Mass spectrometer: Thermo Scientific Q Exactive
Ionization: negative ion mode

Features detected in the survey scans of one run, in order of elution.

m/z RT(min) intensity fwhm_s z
163.040 4.23 4.4e5 10 1
78.919 4.23 3.7e5 19 -
181.017 4.23 2.8e5 19 -
166.051 4.23 2.0e5 9 -
147.012 4.23 1.9e5 17 -
253.144 4.23 1.5e5 7 -
281.248 4.23 1.5e5 16 -
95.010 4.23 1.4e5 18 -
191.979 4.23 1.4e5 9 -
156.001 4.23 1.3e5 99 -
391.288 4.23 1.1e5 10 -
289.101 4.23 1.0e5 6 -
180.030 4.23 9.1e4 11 -
209.154 4.23 8.8e4 9 -
84.009 4.23 8.6e4 10 -
113.024 4.23 7.2e4 10 -
191.107 4.23 5.8e4 29 -
236.165 4.23 5.7e4 6 -
166.014 4.23 5.6e4 22 -
138.056 4.23 5.3e4 10 -
183.139 4.23 5.3e4 11 -
308.186 4.23 4.8e4 10 -
141.046 4.23 4.1e4 25 -
80.917 4.25 4.5e5 19 -
329.152 4.25 4.4e5 6 -
173.072 4.25 3.5e5 9 -
131.037 4.25 3.5e5 7 -
116.928 4.25 3.5e5 40 -
131.069 4.25 3.1e5 7 -
165.055 4.25 2.9e5 9 -
92.050 4.25 2.7e5 6 -
118.066 4.25 2.6e5 6 -
149.024 4.25 2.6e5 14 -
299.259 4.25 2.5e5 6 -
187.054 4.25 2.3e5 7 -
330.919 4.25 1.8e5 9 -
145.053 4.25 1.7e5 4 -
99.009 4.25 1.7e5 17 -
281.041 4.25 1.6e5 6 -
167.020 4.25 1.5e5 6 -
151.040 4.25 1.5e5 22 -
131.050 4.25 1.5e5 4 -
331.149 4.25 1.4e5 6 -
94.925 4.25 1.4e5 7 -
240.028 4.25 1.3e5 6 -
98.949 4.25 1.3e5 14 -
156.066 4.25 1.3e5 7 -
158.028 4.25 1.1e5 10 -
312.908 4.25 1.1e5 10 -
78.986 4.25 1.1e5 10 -
200.092 4.25 1.1e5 7 -
241.181 4.25 9.8e4 4 -
160.043 4.25 9.3e4 7 -
108.021 4.25 8.9e4 19 -
119.947 4.25 8.8e4 10 -
227.165 4.25 8.2e4 6 -
145.087 4.25 7.7e4 20 -
169.833 4.25 7.5e4 7 -
100.004 4.25 6.7e4 9 -
139.076 4.25 6.5e4 23 -
250.072 4.25 6.4e4 6 -
185.039 4.25 6.3e4 7 -
167.836 4.25 6.1e4 9 -
213.015 4.25 5.9e4 19 -
173.118 4.25 5.9e4 10 -
276.978 4.25 5.7e4 7 -
221.121 4.25 5.6e4 10 -
156.045 4.25 5.5e4 11 -
327.181 4.25 5.0e4 17 -
314.905 4.25 4.5e4 14 -
117.928 4.25 4.4e4 30 -
95.976 4.25 4.3e4 22 -
185.045 4.25 4.1e4 16 -
183.066 4.28 4.4e5 25 -
235.181 4.28 4.4e5 6 -
155.082 4.28 4.3e5 6 -
128.071 4.28 3.8e5 6 -
165.019 4.28 3.7e5 9 -
345.087 4.28 3.7e5 9 -
162.019 4.28 3.3e5 9 -
255.171 4.28 3.3e5 4 -
271.228 4.28 3.3e5 6 -
233.002 4.28 2.6e5 6 -
92.928 4.28 2.4e5 6 -
217.042 4.28 2.2e5 4 -
255.054 4.28 1.9e5 6 -
183.041 4.28 1.7e5 4 -
189.067 4.28 1.6e5 11 -
227.028 4.28 1.5e5 6 -
141.092 4.28 1.4e5 7 -
349.086 4.28 1.4e5 6 -
213.149 4.28 1.4e5 6 -
155.107 4.28 1.3e5 9 -
200.050 4.28 1.2e5 6 -
185.118 4.28 1.2e5 7 -
84.020 4.28 1.1e5 6 -
199.134 4.28 1.1e5 7 -
168.030 4.28 1.1e5 13 -
88.004 4.28 1.1e5 16 -
173.004 4.28 9.6e4 6 -
201.113 4.28 9.0e4 6 -
192.030 4.28 8.7e4 7 -
96.970 4.28 8.3e4 7 -
203.046 4.28 8.0e4 7 -
127.076 4.28 7.6e4 7 -
178.051 4.28 7.5e4 10 -
170.082 4.28 7.2e4 7 -
117.054 4.28 7.2e4 10 -
187.097 4.28 5.7e4 9 -
185.082 4.28 5.4e4 19 -
285.207 4.28 5.4e4 9 -
191.047 4.28 5.3e4 7 -
142.051 4.28 5.3e4 10 -
178.014 4.28 5.3e4 14 -
311.222 4.28 5.2e4 6 -
268.098 4.28 4.7e4 6 -
159.102 4.28 4.6e4 14 -
180.041 4.28 4.6e4 79 -
139.015 4.28 4.5e4 19 -
211.134 4.28 4.4e4 17 -
166.062 4.28 4.4e4 20 -
189.030 4.28 4.2e4 11 -
156.030 4.30 4.3e5 4 -
87.045 4.30 4.3e5 117 -
85.029 4.30 3.7e5 9 -
267.090 4.30 3.6e5 7 -
279.098 4.30 3.4e5 6 -
184.061 4.30 3.2e5 4 -
98.025 4.30 3.1e5 109 -
132.868 4.30 2.2e5 13 -
130.087 4.30 2.0e5 43 -
214.072 4.30 1.7e5 4 -
195.088 4.30 1.7e5 4 -
170.046 4.30 1.1e5 7 -
185.035 4.30 1.1e5 9 -
161.035 4.30 1.1e5 14 -
150.056 4.30 1.1e5 9 -
140.035 4.30 1.1e5 9 -
196.061 4.30 1.1e5 4 -
134.894 4.30 1.1e5 7 -
167.035 4.30 9.4e4 17 -
124.040 4.30 9.0e4 9 -
94.030 4.30 8.2e4 46 -
125.035 4.30 8.1e4 9 -
157.087 4.30 8.0e4 29 -
373.115 4.30 7.9e4 6 -
225.007 4.30 7.7e4 6 -
176.035 4.30 7.4e4 9 -
126.019 4.30 7.3e4 11 -
122.024 4.30 6.4e4 39 -
71.013 4.30 6.1e4 52 -
113.035 4.30 5.5e4 49 -
236.997 4.30 5.3e4 13 -
136.863 4.30 4.8e4 12 -
169.087 4.30 4.4e4 52 -
134.024 4.30 4.3e4 26 -
112.040 4.30 4.1e4 107 -
184.051 4.33 3.6e5 7 -
154.051 4.33 2.2e5 9 -
165.078 4.33 1.8e5 7 -
215.015 4.33 1.5e5 17 -
263.115 4.33 1.2e5 6 -
134.865 4.33 1.1e5 14 -
261.033 4.33 1.1e5 7 -
168.056 4.33 7.3e4 26 -
297.134 4.33 5.7e4 6 -
137.083 4.33 5.5e4 6 -
122.072 4.33 5.3e4 4 -
231.041 4.33 4.7e4 7 -
146.908 4.35 3.4e5 17 -
148.906 4.35 1.6e5 6 -
224.803 4.35 7.3e4 14 -
197.093 4.35 4.7e4 79 -
128.035 4.35 4.5e4 52 -
138.019 4.37 2.6e5 168 -
336.898 4.37 1.3e5 35 -
870.585 4.37 8.8e4 6 1
868.606 4.37 8.4e4 7 1
840.575 4.37 6.0e4 9 -
306.103 4.37 5.7e4 10 -
279.092 4.37 4.8e4 13 -
194.905 4.40 1.8e5 63 -
105.038 4.40 1.0e5 119 -
232.924 4.40 8.5e4 12 -
194.939 4.40 6.1e4 9 -
842.554 4.40 5.0e4 7 -
286.912 4.42 5.4e4 12 -
313.931 4.45 5.1e4 10 -
103.956 4.45 4.1e4 13 -
106.041 4.47 1.3e5 10 -
278.000 4.47 1.1e5 56 -
251.097 4.47 7.7e4 7 -
281.107 4.47 5.4e4 9 -
405.906 4.50 2.6e5 9 1
406.425 4.50 2.0e5 7 -
187.051 4.50 1.8e5 17 -
378.130 4.50 1.2e5 7 1
212.067 4.50 7.3e4 76 -
816.574 4.50 4.1e4 7 -
406.430 4.52 2.5e5 9 -
